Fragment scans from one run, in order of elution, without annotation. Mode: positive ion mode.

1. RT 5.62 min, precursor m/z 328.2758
326.2518:100 159.0687:24 172.0801:20 184.0719:19 173.0784:14 168.0838:13 273.1322:12 326.3867:11 185.0911:10 163.1135:7 255.1312:6 188.0724:6 120.0485:5 147.0690:5 167.0360:5 210.0883:5 160.0832:5 302.1256:5

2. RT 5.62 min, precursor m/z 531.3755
153.1278:100 161.1327:56 171.1403:56 135.1194:30 531.3799:26 179.1472:25 95.0837:22 181.1617:21 98.0714:19 97.0641:19 172.0736:17 137.1359:16 155.1433:14 109.1018:13 163.1492:12 200.1712:10 199.1739:10 240.1775:9

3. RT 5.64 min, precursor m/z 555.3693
409.2906:100 357.1904:74 211.1306:46 385.2134:31 237.1460:25 239.1609:22 553.3350:19 407.2677:18 187.0546:12 410.2931:12 411.2293:12 359.1845:10 381.3476:10 172.0649:10 313.1039:10 437.2205:10 386.2298:10 381.2480:10

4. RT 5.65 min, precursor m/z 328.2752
326.2460:100 159.0684:33 184.0766:33 172.0785:17 326.3908:12 186.0886:10 175.0674:9 174.0941:8 217.0456:8 305.2015:8 158.0571:8 146.0347:7 168.0945:7 199.0580:7 185.0907:7 198.0880:7 187.0594:7 142.9853:6

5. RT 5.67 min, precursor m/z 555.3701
409.2895:100 211.1299:61 357.1916:35 239.1635:33 410.2962:17 385.2045:10 253.1486:10 411.2867:9 256.1694:9 250.1557:8 284.1743:8 553.3724:8 241.1453:8 331.1513:8 358.1884:8 304.7332:7 169.0395:7 167.0022:7

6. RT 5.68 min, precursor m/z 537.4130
171.1373:100 153.1313:48 163.1498:43 200.1831:40 181.1600:34 182.1574:33 135.1189:30 199.1699:23 369.2217:22 102.0877:21 111.1143:21 107.0868:19 285.0130:18 523.2646:17 402.2242:16 136.1186:15 154.1309:15 251.0436:15

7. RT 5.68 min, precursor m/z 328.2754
326.2465:100 184.0785:20 159.0702:17 172.0751:17 185.0798:15 186.0908:15 146.0213:10 169.0926:9 171.0543:7 168.0747:6 199.0616:6 160.0772:5 240.1367:5 181.0494:5 198.0926:5 203.0611:5 270.1998:5 326.3784:5

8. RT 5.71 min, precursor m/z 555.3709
409.2926:100 357.1862:81 211.1309:59 239.1635:29 385.2229:24 410.2902:16 553.3431:15 313.1051:13 327.1152:12 358.1899:12 411.2034:12 187.0531:11 297.0928:10 359.0171:9 102.8488:9 288.2066:8 212.1335:8 300.0996:8

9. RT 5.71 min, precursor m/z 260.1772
175.0607:100 186.0556:30 146.0623:16 134.0737:13 188.0653:12 187.0499:11 130.0599:10 148.0746:10 145.0959:9 160.0741:8 146.8594:7 147.0676:7

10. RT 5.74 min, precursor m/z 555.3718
409.2901:100 357.1900:100 211.1307:87 385.2159:33 313.0932:24 410.2902:18 358.1914:17 201.1133:16 169.0431:15 239.1609:15 187.0592:11 411.2047:11 359.2086:10 111.0741:9 439.2542:9 411.3003:9 380.3023:8 196.1102:8

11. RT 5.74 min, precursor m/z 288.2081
286.1807:100 186.0568:81 175.0634:69 188.0735:32 146.0654:20 147.0685:16 200.0720:15 187.0565:13 189.0678:12 94.0731:9 133.0429:8 146.9989:8 165.0888:8 190.1052:7 274.1434:7 159.0601:6 184.0811:6 174.0518:6

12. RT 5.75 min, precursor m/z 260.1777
175.0627:100 146.0577:39 188.0695:31 93.0620:29 245.1754:27 186.0542:25 118.0661:23 130.0749:22 119.0794:20 202.0907:19 147.0685:18 176.1181:18 244.1739:15 258.1525:15 148.0654:14

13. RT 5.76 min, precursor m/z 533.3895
181.1595:100 153.1280:89 163.1499:47 135.1178:38 199.1692:29 171.1370:18 93.0668:17 182.1631:16 154.1325:14 200.1744:12 85.0994:10 189.1413:9 143.0126:9 157.1207:7 83.0481:6 125.1075:6 143.1147:6 79.0548:5

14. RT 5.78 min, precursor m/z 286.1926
186.0538:100 175.0643:74 202.0866:24 187.0554:16 174.0593:14 184.0791:12 188.0701:12 189.0789:12 284.3279:12 201.1049:10 214.0907:10 278.1904:10 200.0755:9 130.0680:9 146.0655:8 158.0573:8 185.0861:8 217.0929:8

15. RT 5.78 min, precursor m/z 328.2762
326.2437:100 172.0770:57 143.0922:24 160.0699:18 162.0568:18 187.2254:17 232.0971:16 109.1017:15 184.0730:15 273.1425:14 159.0658:14 231.1174:14 175.0797:13 243.1498:12 158.9962:11 209.0916:11 295.1532:11

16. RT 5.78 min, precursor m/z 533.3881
153.1284:100 181.1591:80 171.1401:46 163.1498:41 199.1713:26 135.1163:15 164.1553:11 83.0842:10 107.0854:10 125.1007:9 143.0160:8 172.1404:6 81.0699:6 97.0616:6 200.1724:6 112.1181:5 111.0788:4 123.1176:4

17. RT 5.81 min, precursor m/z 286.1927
186.0582:100 175.0600:63 188.0686:35 187.0630:12 146.0606:11 226.1249:10 187.9496:9 159.0763:9 176.0624:9 270.1585:9 185.0857:8 269.2897:8 133.0504:7 174.0480:7 200.0754:7 202.0835:7 172.0717:7 104.0550:7

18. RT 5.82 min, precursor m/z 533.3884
153.1279:100 181.1596:67 163.1492:58 199.1696:39 171.1385:31 135.1195:23 154.1305:19 107.0866:13 182.1648:9 136.1199:7 93.0695:6 121.1003:6 97.0666:5 111.0845:5 200.1709:4 164.1541:4 137.1321:4 125.0963:4

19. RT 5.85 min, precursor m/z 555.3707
409.2896:100 211.1291:87 357.1918:55 410.2957:33 385.2332:25 169.0483:22 291.3318:20 239.1676:19 286.1934:16 288.1962:15 187.0698:14 212.1292:14 358.2007:14 407.2765:14 420.0321:14 313.1096:13 479.2797:13 266.1604:13

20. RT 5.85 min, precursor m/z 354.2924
172.0771:100 352.2524:88 184.0808:61 135.1240:31 198.0928:31 159.0630:30 168.0912:28 291.1577:28 270.1789:25

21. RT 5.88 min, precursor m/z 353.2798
172.0674:100 159.0683:72 227.1216:39 164.1068:30 212.1147:28 227.0160:25 242.1453:25 198.0958:21 324.3195:21

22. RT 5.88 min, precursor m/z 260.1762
175.0628:100 188.0622:53 176.0666:51 186.0632:47 148.0744:32 258.1855:31 133.0497:30 172.0806:27

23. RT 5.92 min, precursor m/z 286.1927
186.0547:100 175.0604:45 202.0898:19 146.0611:18 189.0750:16 148.0743:10 133.0519:10 224.1154:8 211.0947:8 115.0516:7 144.9575:7 174.0594:7 220.0879:6 160.0738:6 183.0698:5 185.0847:5 190.8520:5

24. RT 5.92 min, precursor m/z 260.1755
188.0709:100 147.0678:89 175.0606:89 146.0647:63 176.0633:57 258.1515:37 172.0638:35 158.9790:32 198.0868:26

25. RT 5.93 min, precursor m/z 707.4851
199.1659:100 181.1564:56 163.1512:37 209.1914:23 171.0704:15 379.2789:12 200.1675:11 183.0698:10 221.0818:10 231.0866:10 182.1654:10 85.0284:9 98.1084:9 107.0864:9 157.0481:9 397.3419:9 85.1048:8 111.0803:8

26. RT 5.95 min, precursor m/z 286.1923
186.0561:100 175.0665:41 146.0551:23 188.0701:15 184.0770:12 145.0498:9 201.0704:9 159.0836:8 147.0626:8 176.0836:7 212.1427:7 284.3353:7 187.0701:7 189.0952:7 202.0944:6 120.0826:6 215.0958:6 270.0317:5

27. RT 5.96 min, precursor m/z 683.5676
353.2659:100 354.2729:11 195.0131:6 681.4305:6 359.9595:5 356.2807:5 430.0573:5 607.3737:5 264.0532:4 658.4833:4 681.8466:4 216.0222:4 566.4452:4

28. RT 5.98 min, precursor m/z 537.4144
369.1972:100 283.2617:86 531.1234:70 302.1684:60 360.1659:58 535.3015:44 344.1747:42 247.0203:35 370.1898:33

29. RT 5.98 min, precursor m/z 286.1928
186.0554:100 175.0633:86 174.0578:24 188.0775:24 147.0662:22 176.0671:22 201.0820:19 146.0596:19 284.3140:14 159.0679:13 131.0579:13 172.0768:12 200.1043:12 156.0995:11 154.0596:10 282.1794:10 148.0748:10 162.0584:9

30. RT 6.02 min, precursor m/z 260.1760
175.0693:100 258.1494:57 146.0652:49 186.0926:48 188.0628:38 154.0755:28 189.0869:28 158.0567:25 133.0501:21 147.0583:16

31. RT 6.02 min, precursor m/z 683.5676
353.2643:100 354.2735:34 355.2665:7 291.2013:5 313.3609:5 351.2305:5 505.2843:5 581.2258:5 623.3279:5 156.0597:5 268.2755:5 265.2669:5 275.1148:5 496.2700:5 521.3273:4 356.2093:4 607.3951:4 679.3871:4

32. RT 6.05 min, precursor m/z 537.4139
340.3308:100 258.1524:49 309.1105:43 135.1166:41 180.9723:41 253.1182:39 288.0449:39 369.1851:37 123.1191:34 277.2015:34 397.6738:34 534.3748:34 283.2619:33 375.3586:31 333.9876:29 497.2787:29 330.1779:27 397.1909:27

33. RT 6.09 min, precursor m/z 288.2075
186.0567:100 175.0638:77 286.1846:37 188.0703:33 187.0582:15 174.0522:14 199.0672:14 189.0765:13 147.0673:10 214.0980:9 200.0757:9 146.0607:8 162.0604:7 202.0746:6 244.1246:6 270.1842:6 134.0597:5 115.0525:5

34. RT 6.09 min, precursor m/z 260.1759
175.0658:100 205.0741:17 173.0782:16 258.1873:16 216.0984:15 146.0584:15 186.0667:15 176.0636:14 160.0668:14 174.0690:13 188.0688:11 228.1425:10 102.9593:8 147.0730:6

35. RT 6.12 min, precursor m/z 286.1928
186.0576:100 175.0664:38 188.0698:34 202.0889:25 159.0688:19 200.0715:17 146.0628:15 147.0718:13 201.0780:11 189.0843:9 158.0656:9 198.0948:8 258.1845:8 184.0764:7 273.2061:6 192.0619:6 284.2082:6 161.0564:6

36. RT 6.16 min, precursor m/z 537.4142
510.1992:100 404.6582:31 511.1862:24 123.1266:22 300.2890:22 534.9220:18 524.4775:18 246.1705:17 337.1530:17 509.1818:17 319.3136:16 284.2399:16 340.3203:14 338.3243:13 405.1328:13 535.3111:12

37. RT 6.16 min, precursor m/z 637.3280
581.2448:100 337.0212:48 393.0936:37 525.1840:36 239.0439:22 582.2428:21 394.0900:16 469.1207:14 147.1152:13 637.3190:9 583.2504:9 161.1296:8 519.3083:8 262.0080:7 451.2925:7 309.2461:6 334.2451:6 327.2323:6

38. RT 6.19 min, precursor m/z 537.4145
510.1993:100 511.1984:61 406.8792:27 286.1773:23 223.1351:23 143.0159:20 283.2628:19 176.0592:18 418.1285:18 509.1678:18 341.3086:18 340.3471:17 364.1456:16 474.2434:15 247.1714:14 369.2107:13 374.1628:13 390.1608:13

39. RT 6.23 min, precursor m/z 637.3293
581.2436:100 337.0253:58 393.0859:52 525.1777:49 147.1143:23 582.2486:22 469.1168:18 394.0988:11 526.1828:9 239.0526:8 583.2473:7 338.0220:6 163.0166:6 169.0751:5 395.0827:4 159.0848:4 227.0407:4 295.1063:4

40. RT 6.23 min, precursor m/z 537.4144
510.1959:100 511.1971:93 340.3214:34 390.1783:27 405.1390:22 496.1874:19 407.1372:18 205.2022:16 374.1635:16 465.2100:16 283.2633:14 389.1459:14 296.2057:14 420.1388:14 509.1821:10

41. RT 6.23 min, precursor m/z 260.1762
175.0622:100 189.0791:42 187.0641:30 258.1789:27 147.0690:26 159.0768:24 119.0729:22 229.9274:22 134.0968:20 188.0780:18 148.0756:17 117.0714:15

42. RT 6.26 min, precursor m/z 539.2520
510.1913:100 537.3933:77 511.2004:44 509.1810:19 512.1913:16 496.1869:13 283.2582:12 340.3227:12 121.0913:9 395.1500:8 494.6973:8 452.1869:7 183.1057:6 359.2004:6 523.1980:6 123.1196:6 470.1718:6 297.1495:5

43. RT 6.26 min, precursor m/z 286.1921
186.0566:100 175.0646:87 147.0689:25 159.0642:21 172.0735:18 272.1953:16 132.0453:16 146.0658:16 188.0740:15 202.0913:15 130.0753:12 187.0588:11 170.0645:11 215.0878:9 189.0912:9 284.2152:8 225.1679:8 116.0528:8

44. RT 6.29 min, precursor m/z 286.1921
175.0633:100 186.0541:86 272.2059:28 187.0598:25 188.0672:19 200.0735:18 133.0507:17 156.0604:13 176.0764:13 110.0758:12 158.0573:12 201.0778:12 196.0751:11 244.1746:10 147.0689:10 192.0882:9 160.0820:8 177.0418:8

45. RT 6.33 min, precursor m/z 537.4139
340.3223:100 272.1750:62 394.2267:59 300.2899:44 331.1421:42 206.1258:41 401.1284:41 241.1469:33

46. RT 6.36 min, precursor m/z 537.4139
497.3068:100 496.2985:84 477.3029:59

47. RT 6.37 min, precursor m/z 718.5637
577.5229:100 578.5296:40 282.2838:29 239.2437:15 339.2986:13 579.5300:12 151.1506:11 286.1887:10 247.2521:10 580.6032:9 649.3770:9 97.1143:9 219.1735:9 607.3876:8 308.2934:7 265.2630:7 575.5192:5

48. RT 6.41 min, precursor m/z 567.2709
294.0620:100 368.3582:28 267.0670:15 311.2872:14 402.0598:13 565.4572:12 295.0538:12 191.1882:10 491.3572:10 565.3267:10 159.0686:9 369.3213:9 296.0737:8 349.0295:8 299.0313:8 400.0685:8 523.2377:8 286.1991:7

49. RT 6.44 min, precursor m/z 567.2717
294.0683:100 368.3508:26 129.1103:7 282.0416:7 312.3027:6 102.0882:6 124.1118:6 235.1857:6 109.1018:5 295.0723:5 369.3558:5 395.3277:5 267.0255:5 284.2617:5 564.3577:4 249.1599:4 311.2849:4 266.0786:4

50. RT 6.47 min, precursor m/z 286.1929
186.0562:100 175.0664:68 188.0737:31 189.0810:21 284.3006:18 146.0598:17 147.0711:15 201.0753:13 200.0706:12 174.0593:11 176.0395:11 228.1237:9 199.2565:9 199.0677:9 142.0575:7 162.0532:7 172.0822:7 225.1683:7

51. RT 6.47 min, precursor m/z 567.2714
294.0629:100 368.3526:31 295.0703:30 327.0338:16 296.0697:15 266.0735:8 236.1840:7 163.0892:7 394.3782:7 207.0509:7 235.1859:7 266.2556:7 462.2593:6 216.1552:5 368.0369:5 311.2971:5 362.1789:5 535.2180:5

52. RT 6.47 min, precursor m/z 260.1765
175.0672:100 146.0619:21 176.0650:21 147.0667:20 131.0733:17 186.0630:17 258.1499:17 244.1352:16 162.0571:15 170.0813:13 188.0726:13 202.0735:12

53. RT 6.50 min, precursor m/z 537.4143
496.2971:100 497.2944:62 369.2115:52 418.2336:31 233.1960:29 211.0873:28 239.1316:25 383.2554:24 217.0274:22 320.0548:21

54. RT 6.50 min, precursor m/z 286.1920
186.0558:100 175.0635:98 284.2930:43 188.0688:25 187.0578:20 174.0568:19 201.0780:17 146.0645:15 147.0691:13 154.1317:13 97.0641:13 283.1668:13 229.1355:12 270.2013:11 159.0688:11 200.0760:10 199.0895:9 178.1377:9

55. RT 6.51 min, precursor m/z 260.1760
175.0649:100 186.0588:40 146.0624:27 176.0679:20 160.0606:19 192.0707:17 258.1549:17 147.0664:16 189.0791:13

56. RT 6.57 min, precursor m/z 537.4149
206.1526:100 222.1746:98 495.2642:77 97.1079:67 327.1170:67 438.4141:60 211.1518:52 194.1785:50 394.3266:48 535.3680:40

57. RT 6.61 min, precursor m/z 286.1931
186.0582:100 175.0642:96 284.2995:21 189.0783:19 174.0518:16 200.0661:11 188.0705:9 147.0617:9 198.0877:9 146.0650:9 187.0588:8 184.0810:8 183.0651:8 201.0918:8 265.0804:8 170.1138:7 115.0590:7 132.0449:7

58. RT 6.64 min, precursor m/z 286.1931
186.0564:100 175.0647:93 200.0722:37 159.0679:33 146.0635:32 187.0631:27 201.0815:27 174.0600:19 184.0779:16 160.0824:15 147.0708:13 188.0715:11 115.0520:11 129.0662:10 111.0807:10 156.0836:10 166.0563:10 185.0811:9

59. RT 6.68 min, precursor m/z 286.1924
175.0630:100 186.0570:62 188.0738:30 146.0634:20 202.0907:14 158.0598:14 187.0504:14 200.0698:14 174.0506:14 284.3064:11 159.0681:9 177.0752:9 162.0563:8 184.0724:8 228.0979:7 242.2058:7 147.0756:7 212.0692:7

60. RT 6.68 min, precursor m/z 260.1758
175.0655:100 186.0516:50 176.0697:30 147.0684:26 258.1485:26 130.0676:23 148.0672:21 187.0591:21 91.0440:16 162.0563:15 174.0602:15 146.0630:15 202.1632:14 133.0502:12

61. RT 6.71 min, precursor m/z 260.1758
175.0637:100 147.0700:66 146.0601:27 188.0715:20 176.0640:18 173.0776:17 177.0777:17 159.0679:16 189.0726:15 168.1822:13 200.1110:9 258.1568:7

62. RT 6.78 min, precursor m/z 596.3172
497.2773:100 140.0125:92 340.3534:85 396.3853:85 286.1714:80 179.0903:75 253.0566:75 341.1299:75 441.2050:75 369.3187:68 310.1414:65 344.1739:65 522.0684:65 260.1731:62 325.2730:62 116.0177:60 593.4312:55 314.2068:53

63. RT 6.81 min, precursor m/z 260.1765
175.0645:100 147.0676:41 188.0633:35 160.0739:11 258.1415:10 155.0815:10 144.0459:9 116.0452:8 130.0671:7 159.0675:7 146.0494:7 172.0724:7 186.0921:7 133.0571:6 176.0726:6 104.0480:5

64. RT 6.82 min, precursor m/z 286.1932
186.0556:100 175.0651:67 146.0620:40 188.0738:23 184.0804:20 147.0647:18 130.0671:16 159.0675:14 176.0714:13 215.1144:12 256.2097:10 258.1927:10 284.2993:10 284.1952:10 198.0959:9 214.0967:8 200.0786:8

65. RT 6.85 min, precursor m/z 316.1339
260.0596:100 154.0174:30 314.2109:29 107.0472:25 143.0154:23 301.2365:21 316.1325:20 146.0651:19 262.0585:16 147.0740:15 230.0324:15 135.0840:15 180.0769:14 189.0722:14 225.0965:14 108.0121:13 126.0143:13 168.0875:13

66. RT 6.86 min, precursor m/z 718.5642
577.5139:100 265.2548:25 578.5139:25 239.2453:20 339.2732:17 304.1882:12 81.0677:9 83.0887:9 155.0104:9 195.1826:9 313.2818:8 382.2930:8 283.2939:7 95.0832:7 130.1619:7 178.1707:7 291.2556:7 413.2667:7

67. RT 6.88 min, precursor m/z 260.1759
175.0642:100 176.0666:22 188.0786:21 186.0556:16 146.0614:13 147.0632:11 258.1466:9 159.0684:7 177.0756:7 245.1314:6 162.0486:5 189.0787:5 201.0956:5 95.0836:5 172.0817:5

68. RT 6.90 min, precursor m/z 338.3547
256.2669:100 168.1496:10 83.0832:9 81.0737:9 116.1008:9 140.1416:6 257.2682:6 205.2018:6

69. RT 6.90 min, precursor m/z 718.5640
577.5223:100 578.5256:47 579.5301:17 283.2842:13 97.1016:12 235.2048:12 270.1903:12 329.2447:11 99.1281:10 670.4147:10 265.2574:9 288.9984:9 111.1147:8 149.1398:8 280.2670:8 288.1972:8 527.3568:8 266.2549:8

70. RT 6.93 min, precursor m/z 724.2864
683.2308:100 685.2299:31 684.2374:25 415.1102:10 667.2024:10 333.0359:7 686.2412:6 669.2067:6 668.2087:6 279.1155:5 359.0469:4 382.0694:3 602.3910:3 399.0744:3 721.3445:3 417.1021:3 534.4492:2 627.1823:2

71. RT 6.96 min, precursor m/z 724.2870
683.2289:100 685.2305:52 684.2385:41 667.2016:22 549.2264:9 627.1700:9 686.2333:7 359.0453:7 333.0278:7 669.1890:5 279.1133:5 415.1015:5 668.2093:5 401.0714:5 685.4314:5 493.1606:5 611.1456:4 701.2399:4

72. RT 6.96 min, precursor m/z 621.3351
223.0537:100 509.1796:97 279.1173:89 453.1220:38 271.2091:34 510.1850:31 565.2522:28 187.1112:26 397.0600:21 335.1826:18 280.1138:16 159.0839:15 270.1892:14 297.1187:14 224.0550:14 332.1378:12 321.0229:11 176.0755:11

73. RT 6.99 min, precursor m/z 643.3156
250.1761:100 312.3015:69 288.1896:67 641.4359:62 414.2656:56 255.2422:53 300.2329:53 334.3374:53 223.0489:49 272.2050:49 316.2223:49 375.1613:49 427.3005:42 624.4589:42 218.9179:40 253.1894:40 216.1447:38 283.2768:35

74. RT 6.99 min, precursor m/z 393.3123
149.0255:100 281.1659:19 150.0337:16 121.0348:6 121.1049:6 391.3064:5

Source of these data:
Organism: Pseudomonas aeruginosa
Mass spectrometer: microTOF LC
Study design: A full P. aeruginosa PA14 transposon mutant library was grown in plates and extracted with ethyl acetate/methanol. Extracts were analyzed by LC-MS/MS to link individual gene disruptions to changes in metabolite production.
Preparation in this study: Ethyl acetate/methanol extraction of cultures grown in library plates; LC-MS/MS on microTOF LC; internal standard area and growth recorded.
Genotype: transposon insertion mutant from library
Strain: PA14
Extract: ethyl acetate/methanol
Title: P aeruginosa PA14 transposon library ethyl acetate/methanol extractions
